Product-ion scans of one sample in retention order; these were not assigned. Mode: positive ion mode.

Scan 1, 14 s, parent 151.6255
m/z (Th), Rel. Int.
58.068, 14
68.982, 16
70.981, 5
82.014, 7
84.081, 14
86.096, 5
86.994, 16
95.061, 100
105.003, 11
106.003, 6
107.001, 4
110.011, 5
112.088, 6
113.091, 4
114.126, 5
121.074, 4
128.020, 11
128.141, 6
133.029, 5
135.028, 5
136.932, 4

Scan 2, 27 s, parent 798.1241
m/z (Th), Rel. Int.
132.045, 2
132.081, 2
160.076, 98
161.078, 11
177.102, 100
178.105, 11
622.030, 5

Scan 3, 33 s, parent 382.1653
m/z (Th), Rel. Int.
84.960, 7
138.022, 6
156.034, 10
174.045, 8
184.028, 87
185.032, 5
202.039, 100
203.043, 8
220.050, 36
221.052, 3
283.097, 16
284.101, 2
301.107, 6

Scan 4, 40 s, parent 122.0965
m/z (Th), Rel. Int.
77.039, 49
78.042, 4
79.055, 39
80.056, 4
95.049, 25
103.054, 81
104.057, 7
105.045, 22
105.070, 100
106.074, 16

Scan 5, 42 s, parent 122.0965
m/z (Th), Rel. Int.
77.039, 52
78.041, 4
79.054, 36
80.058, 2
95.050, 16
103.054, 62
104.058, 7
105.044, 24
105.070, 100
106.073, 11

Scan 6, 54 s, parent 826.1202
m/z (Th), Rel. Int.
146.058, 2
188.071, 36
189.075, 3
205.097, 16
206.100, 3
622.030, 100
623.035, 12
624.033, 3

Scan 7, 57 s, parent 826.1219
m/z (Th), Rel. Int.
146.062, 3
188.071, 36
189.075, 6
205.097, 18
206.102, 3
249.060, 3
622.029, 100
623.035, 14
624.031, 2

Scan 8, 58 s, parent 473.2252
m/z (Th), Rel. Int.
116.072, 14
120.081, 3
122.063, 3
161.072, 3
179.084, 5
195.077, 54
196.083, 5
213.093, 4
223.070, 100
224.073, 12
232.146, 3
294.146, 22
295.141, 3
322.137, 6
323.142, 4
363.021, 3

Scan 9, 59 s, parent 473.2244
m/z (Th), Rel. Int.
72.080, 4
116.069, 11
117.073, 2
122.061, 4
126.052, 2
129.103, 3
161.073, 3
195.077, 75
196.079, 6
213.083, 4
214.091, 2
215.135, 4
223.071, 100
224.073, 13
225.080, 5
232.145, 5
294.146, 9
322.140, 10

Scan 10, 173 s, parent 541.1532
m/z (Th), Rel. Int.
70.066, 2
72.082, 2
86.097, 3
173.092, 3
177.055, 11
178.056, 3
203.051, 2
213.123, 3
361.089, 4
462.115, 3
523.140, 4
541.152, 100

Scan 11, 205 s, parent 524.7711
m/z (Th), Rel. Int.
70.066, 16
86.096, 10
101.070, 8
120.082, 4
157.096, 26
175.071, 5
187.107, 100
188.111, 8
205.101, 23
216.099, 4
233.095, 12
285.115, 4
298.178, 5
302.117, 8
303.120, 5
325.191, 5
326.172, 5
380.196, 4
389.149, 4
398.254, 4
499.251, 4
523.270, 5

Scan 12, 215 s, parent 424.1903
m/z (Th), Rel. Int.
110.073, 2
120.083, 2
124.076, 13
180.101, 100
181.105, 16
303.169, 11
304.174, 3
328.247, 3

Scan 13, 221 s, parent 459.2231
m/z (Th), Rel. Int.
86.097, 2
116.071, 2
120.080, 2
124.075, 9
133.033, 3
157.060, 6
180.102, 100
181.105, 14
185.165, 5
213.162, 4
244.098, 6
245.098, 2
272.089, 4
290.103, 11
295.811, 2
303.171, 16
304.175, 3

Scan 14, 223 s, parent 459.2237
m/z (Th), Rel. Int.
86.096, 16
104.054, 6
105.073, 5
124.076, 7
133.033, 6
139.054, 5
141.138, 5
157.061, 8
157.095, 5
180.101, 100
181.107, 14
197.127, 19
215.135, 14
225.124, 8
227.179, 8
233.152, 11
244.096, 5
290.102, 11
303.168, 11
326.167, 6
382.227, 5
393.248, 9

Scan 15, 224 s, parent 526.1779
m/z (Th), Rel. Int.
369.177, 4
387.185, 8
388.193, 2
405.193, 7
423.206, 5
467.140, 2
485.151, 49
486.156, 15
487.155, 5
503.162, 100
504.166, 24
505.162, 10
521.174, 6

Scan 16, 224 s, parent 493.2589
m/z (Th), Rel. Int.
142.938, 100
144.101, 8
157.101, 5
161.133, 5
171.119, 6
187.147, 6
189.126, 5
206.079, 10
253.195, 5
271.211, 5
283.188, 7
343.165, 5
352.097, 6
368.246, 12
369.250, 8
370.254, 15
371.222, 18
375.184, 8
456.266, 5
490.282, 5
491.338, 5
493.254, 11

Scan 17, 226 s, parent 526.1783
m/z (Th), Rel. Int.
136.073, 2
214.953, 4
369.174, 5
387.187, 9
393.197, 4
405.197, 7
411.203, 2
423.215, 3
467.143, 5
485.084, 2
485.152, 51
486.157, 11
487.153, 3
503.163, 100
504.165, 23
505.156, 7
521.167, 6
522.175, 4
523.172, 2

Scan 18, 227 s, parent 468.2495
m/z (Th), Rel. Int.
126.022, 3
211.121, 2
271.145, 3
285.160, 19
286.162, 3
343.166, 21
344.173, 100
345.176, 27
346.178, 4
468.248, 11

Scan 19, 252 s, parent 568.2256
m/z (Th), Rel. Int.
215.177, 8
241.193, 8
245.156, 8
337.250, 10
355.263, 100
356.267, 18
373.276, 11
393.213, 24
394.217, 9
411.219, 29
412.226, 10
429.236, 23
447.242, 22
465.253, 12
491.174, 14
492.177, 9
509.190, 26
510.194, 7
527.198, 31
528.197, 9
545.204, 23
565.338, 21

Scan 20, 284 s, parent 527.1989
m/z (Th), Rel. Int.
145.103, 5
147.115, 6
207.136, 5
355.265, 14
383.071, 6
393.211, 82
394.216, 20
401.083, 12
411.220, 100
412.225, 32
429.232, 75
430.237, 28
447.240, 28
448.241, 14
465.259, 17
466.256, 5
491.177, 22
492.187, 9
509.190, 25
510.189, 9
525.341, 5
527.198, 88

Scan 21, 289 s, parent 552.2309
m/z (Th), Rel. Int.
393.211, 35
394.218, 10
395.226, 65
396.230, 23
411.220, 51
412.227, 10
413.235, 100
414.241, 26
429.230, 21
431.247, 34
432.246, 11
491.176, 15
493.192, 86
494.201, 28
495.190, 8
509.185, 20
510.191, 8
511.203, 63
512.204, 18
513.202, 8
527.199, 17
549.341, 9

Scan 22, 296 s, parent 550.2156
m/z (Th), Rel. Int.
393.204, 7
395.232, 25
409.201, 7
411.220, 57
412.223, 8
413.234, 21
414.232, 6
429.230, 62
430.236, 9
431.239, 11
447.241, 60
448.246, 22
449.258, 12
493.185, 6
509.186, 67
510.191, 10
511.189, 13
527.198, 100
528.200, 29
529.211, 18
545.201, 8
547.336, 7

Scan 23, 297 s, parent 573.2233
m/z (Th), Rel. Int.
142.938, 2
164.922, 3
166.087, 24
167.089, 3
283.059, 25
284.060, 3
291.171, 2
448.139, 100
449.144, 31
450.142, 6

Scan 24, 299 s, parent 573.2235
m/z (Th), Rel. Int.
166.087, 23
167.089, 2
283.061, 19
284.064, 4
448.140, 100
449.143, 26
450.148, 6

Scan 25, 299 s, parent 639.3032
m/z (Th), Rel. Int.
166.089, 3
272.145, 2
273.158, 4
289.152, 2
301.154, 100
302.158, 18
303.154, 5
371.161, 2
413.175, 3
429.165, 9
430.172, 3
431.181, 28
432.187, 6
433.183, 2
503.270, 2
521.267, 2
561.264, 3
602.013, 3
603.290, 2
637.284, 2
639.304, 6

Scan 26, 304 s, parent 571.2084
m/z (Th), Rel. Int.
124.077, 3
402.131, 3
446.126, 10
447.131, 100
448.136, 50
449.139, 10
450.145, 3
571.209, 19

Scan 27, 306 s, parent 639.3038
m/z (Th), Rel. Int.
120.082, 4
148.079, 3
166.088, 8
242.143, 3
273.158, 7
301.156, 100
302.156, 29
303.164, 5
319.239, 4
337.257, 7
371.161, 8
413.169, 3
414.175, 3
428.180, 4
431.179, 42
432.192, 12
433.184, 4
503.269, 4
521.272, 5
602.016, 3
603.281, 4
639.304, 8

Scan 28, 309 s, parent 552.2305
m/z (Th), Rel. Int.
147.116, 5
161.132, 6
163.149, 6
195.138, 7
221.155, 7
243.209, 7
339.269, 11
357.279, 100
358.282, 16
395.226, 49
396.229, 11
413.236, 52
414.237, 17
431.247, 30
432.252, 7
493.193, 41
494.196, 12
511.204, 41
512.209, 15
513.205, 6
529.214, 24
530.221, 5

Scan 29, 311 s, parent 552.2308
m/z (Th), Rel. Int.
161.134, 6
201.165, 6
339.266, 5
357.280, 62
358.283, 10
395.227, 75
396.228, 16
413.237, 99
414.240, 25
431.247, 37
432.249, 7
449.260, 7
493.194, 85
494.197, 27
495.192, 8
511.203, 100
512.207, 24
513.204, 9
529.213, 66
530.218, 19
531.216, 9
547.226, 17

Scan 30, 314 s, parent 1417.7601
m/z (Th), Rel. Int.
339.270, 5
357.279, 100
358.283, 26
359.286, 3
375.290, 24
376.294, 6
473.256, 2
749.573, 3
767.582, 6
768.584, 4
847.541, 4
848.545, 2
865.553, 5
866.552, 3

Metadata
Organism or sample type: Acinonyx jubatus
Instrument: maXis
Run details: treatment: Special Beef diet; material: feces; health: healthy
Data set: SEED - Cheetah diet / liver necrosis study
